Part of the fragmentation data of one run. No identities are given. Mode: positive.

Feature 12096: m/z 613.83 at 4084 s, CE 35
596.907:47.5 / 596.125:100.0 / 595.457:35.1 / 575.925:20.2 / 574.015:14.1 / 566.391:9.1 / 558.441:50.6 / 554.986:47.4 / 542.708:22.6 / 533.454:18.6 / 525.550:12.9 / 479.356:51.0 / 282.181:31.2

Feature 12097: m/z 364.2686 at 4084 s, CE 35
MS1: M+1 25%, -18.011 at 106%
347.101:79.0 / 346.082:32.2 / 329.101:6.5 / 323.067:11.3 / 309.675:9.4 / 305.189:100.0 / 286.991:12.5 / 277.312:11.2 / 225.273:6.3 / 217.010:4.6 / 203.033:14.3 / 185.115:7.1 / 149.139:11.4 / 121.041:4.5

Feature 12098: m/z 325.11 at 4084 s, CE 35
307.163:20.4 / 289.068:17.3 / 269.238:100.0 / 268.169:66.9 / 211.995:4.1 / 111.017:3.2

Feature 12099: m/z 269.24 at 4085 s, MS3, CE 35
253.128:7.7 / 213.135:100.0 / 212.087:35.4

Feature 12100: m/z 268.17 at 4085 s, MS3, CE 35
252.040:6.8 / 213.085:5.8 / 212.037:100.0 / 196.311:3.8 / 76.708:4.4

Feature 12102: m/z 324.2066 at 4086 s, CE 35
268.154:100.0

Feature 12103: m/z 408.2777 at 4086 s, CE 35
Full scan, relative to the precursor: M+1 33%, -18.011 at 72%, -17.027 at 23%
362.747:60.0 / 359.237:74.5 / 344.668:25.9 / 334.333:26.7 / 333.076:20.5 / 331.064:19.8 / 323.036:23.8 / 318.862:100.0 / 295.166:33.6 / 287.344:55.6 / 283.286:20.3 / 271.272:98.1 / 214.989:37.5 / 153.029:29.1

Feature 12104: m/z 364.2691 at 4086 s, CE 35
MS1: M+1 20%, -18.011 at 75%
347.193:53.5 / 346.154:36.7 / 329.371:5.6 / 323.110:8.2 / 319.301:6.2 / 315.145:9.9 / 305.180:100.0 / 300.165:6.5 / 295.899:6.0 / 295.178:6.8 / 287.057:25.6 / 225.185:6.5 / 203.041:11.2 / 109.050:5.4

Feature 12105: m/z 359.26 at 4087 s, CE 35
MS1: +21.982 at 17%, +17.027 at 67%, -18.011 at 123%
341.260:100.0 / 339.395:5.8 / 265.316:7.0 / 206.152:4.1

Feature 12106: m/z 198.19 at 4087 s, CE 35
179.886:29.0 / 157.019:21.5 / 137.116:13.5 / 126.150:19.9 / 122.952:30.2 / 121.069:70.1 / 111.007:24.9 / 108.944:16.6 / 106.938:45.4 / 96.994:100.0 / 95.024:57.8 / 93.028:41.7 / 85.884:30.4 / 82.999:96.6

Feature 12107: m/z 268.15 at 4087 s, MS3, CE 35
252.192:7.5 / 212.044:100.0

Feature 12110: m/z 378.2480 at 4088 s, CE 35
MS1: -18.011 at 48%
360.947:46.2 / 359.882:41.1 / 342.933:100.0 / 329.092:10.9 / 306.247:11.1 / 302.002:12.0 / 289.010:19.1 / 288.280:16.3 / 260.969:9.1 / 205.100:9.9 / 161.070:7.9 / 134.933:9.8 / 122.928:28.6 / 120.842:8.8

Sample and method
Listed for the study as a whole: food metagenome, blank sample
Instrument: LTQ-FT (Thermo Fisher Scientific)
Sample: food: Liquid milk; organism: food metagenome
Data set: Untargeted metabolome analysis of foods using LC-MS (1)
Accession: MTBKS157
